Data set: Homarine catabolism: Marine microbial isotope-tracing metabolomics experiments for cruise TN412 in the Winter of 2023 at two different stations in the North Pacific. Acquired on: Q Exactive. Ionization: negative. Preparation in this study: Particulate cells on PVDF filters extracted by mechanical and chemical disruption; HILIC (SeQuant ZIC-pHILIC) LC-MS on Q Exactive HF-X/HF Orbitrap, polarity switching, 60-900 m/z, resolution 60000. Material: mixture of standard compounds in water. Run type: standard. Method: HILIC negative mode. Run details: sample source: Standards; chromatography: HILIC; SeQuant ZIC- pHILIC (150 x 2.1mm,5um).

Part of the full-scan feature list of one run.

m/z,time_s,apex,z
124.015,5,4.6e5,-
100.039,5,4.4e5,-
154.061,5,4.3e5,-
88.003,5,3.3e5,-
165.041,5,2.7e5,-
99.008,5,2.5e5,-
112.998,5,2.3e5,-
108.989,5,1.5e5,-
114.933,5,4.9e5,-
101.023,5,2.7e5,-
84.950,5,2.5e5,-
76.997,5,8.9e4,-
93.045,8,3.2e5,-
171.138,8,3.1e5,-
165.019,8,3.0e5,-
89.023,8,2.3e5,-
63.991,8,1.4e5,-
171.102,8,1.3e5,-
139.937,8,9.8e4,-
112.985,8,4.8e5,-
133.040,8,3.0e5,-
156.056,8,2.7e5,-
61.017,8,1.7e5,-
187.098,8,1.3e5,-
116.933,8,9.8e4,-
96.056,9,5.4e5,-
144.056,9,5.0e5,-
198.078,9,4.0e5,-
161.083,9,3.8e5,-
119.060,9,3.2e5,-
68.024,9,7.3e4,-
240.089,9,7.1e4,-
154.087,9,6.5e4,-
61.001,11,2.8e5,-
61.998,11,1.3e5,-
205.109,11,6.3e4,-
170.072,11,6.3e4,-
239.105,12,1.5e5,-
102.055,12,1.0e5,-
146.965,13,2.7e5,-
